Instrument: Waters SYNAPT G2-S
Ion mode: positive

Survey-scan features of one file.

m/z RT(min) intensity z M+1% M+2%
285.094 10.95 1.6e3 1 14 -
215.124 10.95 4.9e2 - - -
111.085 10.99 1.1e3 - - -
153.108 10.99 8.6e2 - - -
381.267 10.99 5.5e2 - - -
397.242 10.99 4.5e2 - - -
118.059 10.99 4.5e2 - - -
337.108 11.02 3.1e4 1 20 2
149.054 11.02 5.9e3 1 16 -
353.083 11.02 4.0e3 - - -
435.208 11.02 2.2e3 1 37 -
451.182 11.02 1.9e3 1 28 7
105.027 11.02 1.6e3 - - -
357.243 11.02 1.2e3 - - -
395.213 11.02 8.6e2 - - -
341.199 11.02 5.1e2 - - -
97.962 11.05 1.1e3 - - -
253.139 11.05 8.1e2 - - -
307.188 11.05 6.6e2 - - -
597.248 11.06 8.5e2 - - -
365.202 11.06 4.6e2 - - -
229.139 11.08 6.0e2 - - -
581.273 11.08 5.2e2 - - -
283.188 11.11 7.6e2 - - -
186.181 11.12 2.0e3 - - -
387.277 11.12 5.9e2 - - -
839.325 11.15 1.2e4 1 46 17
823.350 11.15 7.2e3 1 51 10
818.394 11.15 2.8e3 1 62 13
229.084 11.15 1.3e3 - - -
354.289 11.21 1.1e3 - - -
359.244 11.21 5.7e2 - - -
430.897 11.23 3.2e3 - - -
323.183 11.23 4.9e2 - - -
332.334 11.25 4.8e3 1 31 -
322.182 11.25 7.6e2 - - -
402.364 11.27 8.2e3 1 23 -
283.263 11.27 1.0e3 - - -
337.104 11.29 6.1e2 - - -
137.036 11.29 4.5e2 - - -
251.163 11.31 1.1e3 - - -
273.109 11.33 3.0e3 - - -
149.018 11.33 1.8e3 - - -
211.108 11.33 4.9e2 - - -
284.331 11.37 2.7e3 - - -
372.352 11.37 2.5e3 1 24 -
241.175 11.37 1.2e3 - - -
285.336 11.37 9.9e2 - - -
281.171 11.37 6.6e2 - - -
400.349 11.37 6.4e2 - - -
268.098 11.39 5.0e2 - - -
270.101 11.39 4.5e2 - - -
200.197 11.44 2.2e3 - - -
255.192 11.44 6.9e2 - - -
315.196 11.44 5.5e2 - - -
199.166 11.44 4.8e2 - - -
326.381 11.46 7.1e3 1 16 -
299.220 11.46 8.1e2 - - -
327.081 11.48 1.6e4 1 15 -
324.201 11.48 5.2e2 - - -
349.065 11.49 1.8e3 1 24 -
479.284 11.51 8.0e2 - - -
451.197 11.51 7.8e2 - - -
416.380 11.52 5.6e2 - - -
307.095 11.55 1.4e3 1 27 -
163.070 11.57 9.2e2 - - -
175.011 11.57 4.5e2 - - -
783.350 11.58 4.9e2 1 45 -
357.174 11.59 1.5e3 - - -
285.095 11.59 1.0e3 1 30 -
437.323 11.60 1.8e3 1 28 -
296.295 11.60 1.1e3 - - -
399.365 11.60 1.0e3 - - -
397.169 11.60 1.0e3 - - -
237.183 11.60 6.7e2 - - -
293.210 11.60 5.7e2 - - -
421.349 11.60 5.1e2 - - -
181.118 11.60 4.5e2 - - -
289.154 11.64 4.1e3 1 13 -
98.977 11.64 3.7e3 - - -
155.041 11.64 1.9e3 - - -
211.106 11.66 1.9e3 - - -
267.171 11.66 1.7e3 - - -
235.167 11.69 6.5e3 1 13 -
161.091 11.69 4.3e3 1 21 -
249.183 11.69 3.4e3 1 18 -
823.355 11.69 6.7e2 1 54 -
287.198 11.69 6.2e2 - - -
133.059 11.72 1.0e3 - - -
176.114 11.72 9.9e2 - - -
177.122 11.72 6.5e2 - - -
587.887 11.72 4.5e2 - - -
275.110 11.75 2.0e3 - - -
209.150 11.75 1.4e3 - - -
360.366 11.75 1.2e3 - - -
565.367 11.75 8.3e2 2 54 -
284.295 11.75 7.3e2 - - -
311.199 11.75 4.8e2 - - -
430.397 11.77 6.8e3 1 23 -
283.079 11.77 2.1e3 - - -
479.282 11.77 1.7e3 - - -
543.857 11.77 9.1e2 - - -
543.357 11.77 7.9e2 - - -
413.145 11.77 6.6e2 - - -
339.163 11.77 6.0e2 - - -
263.198 11.77 5.5e2 - - -
358.176 11.77 5.3e2 - - -
372.191 11.77 4.5e2 - - -
457.300 11.79 2.4e3 1 27 -
521.342 11.79 1.1e3 2 65 -
495.257 11.79 9.8e2 - - -
499.325 11.79 8.5e2 2 67 -
105.063 11.81 9.8e2 - - -
297.218 11.81 7.6e2 - - -
371.190 11.81 6.7e2 - - -
577.223 11.85 2.9e3 1 28 -
355.228 11.85 2.8e3 - - -
892.581 11.85 2.7e3 1 47 14
936.611 11.85 1.5e3 1 26 -
556.293 11.85 8.2e2 - - -
257.189 11.85 7.2e2 - - -
453.797 11.85 7.0e2 - - -
832.543 11.85 6.1e2 - - -
562.253 11.85 5.6e2 - - -
788.506 11.85 5.1e2 - - -
365.140 11.88 2.3e4 1 22 4
848.552 11.88 4.4e3 1 55 14
163.070 11.88 2.5e3 - - -
105.027 11.88 2.0e3 - - -
118.059 11.88 8.1e2 - - -
219.171 11.88 6.4e2 - - -
978.431 11.88 6.1e2 - - -
381.115 11.91 7.0e3 1 21 -
804.522 11.91 3.7e3 1 57 -
325.214 11.91 2.6e3 1 19 -
77.032 11.91 4.6e2 - - -
760.493 11.94 2.1e3 - - -
203.102 11.94 8.3e2 - - -
962.455 11.94 7.1e2 1 50 -
399.257 11.98 2.6e4 1 16 -
505.197 11.98 1.4e4 1 18 12
421.240 11.98 1.1e4 1 17 -
395.213 11.98 9.2e3 1 21 -
489.221 11.98 9.0e3 1 25 -
437.215 11.98 7.6e3 1 21 -
299.163 11.98 5.3e3 - - -
484.266 11.98 3.0e3 - - -
467.238 11.98 1.2e3 1 23 -
199.070 11.98 1.1e3 - - -
225.110 11.98 1.1e3 - - -
716.464 11.98 9.9e2 1 45 -
225.088 11.98 6.3e2 - - -
335.128 12.01 7.7e4 1 17 2
351.103 12.01 2.9e4 1 17 -
149.018 12.01 1.4e4 1 9 -
91.047 12.01 1.9e3 - - -
276.052 12.01 1.8e3 - - -
177.086 12.01 1.7e3 - - -
313.237 12.01 1.7e3 - - -
269.208 12.01 1.3e3 - - -
121.022 12.01 1.3e3 - - -
329.212 12.01 8.7e2 - - -
672.437 12.01 5.4e2 - - -
361.238 12.06 8.6e2 - - -
405.268 12.06 8.1e2 - - -
277.215 12.11 6.6e2 - - -
388.399 12.13 2.6e3 1 38 -
301.142 12.18 1.8e4 1 18 -
149.018 12.18 6.8e3 1 12 -
317.117 12.18 1.8e3 - - -
121.022 12.18 1.2e3 - - -
163.033 12.18 9.7e2 - - -
273.184 12.20 3.9e3 1 18 -
255.173 12.20 6.9e2 - - -
138.096 12.28 5.5e2 - - -
252.157 12.29 9.7e2 - - -
790.587 12.29 6.1e2 - - -
453.794 12.29 5.4e2 - - -
746.556 12.30 2.1e3 1 47 11
181.117 12.31 4.8e2 - - -
702.526 12.33 3.5e3 1 40 12
369.356 12.33 7.4e2 - - -
114.096 12.33 5.7e2 - - -
214.214 12.33 5.1e2 - - -
679.430 12.34 7.9e2 - - -
641.469 12.34 5.1e2 - - -
575.119 12.37 7.5e3 1 38 4
613.079 12.37 4.6e3 1 29 -
658.497 12.37 4.6e3 1 40 -
597.103 12.37 4.0e3 1 43 -
592.147 12.37 3.2e3 1 34 -
620.181 12.37 6.2e2 - - -
659.192 12.37 4.9e2 - - -
614.468 12.40 5.8e3 1 25 5
619.425 12.40 7.9e2 - - -
635.399 12.40 7.9e2 1 29 -
570.438 12.43 5.6e3 1 36 -
526.409 12.43 4.6e3 1 27 -
766.562 12.43 1.4e3 - - -
591.370 12.43 1.1e3 - - -
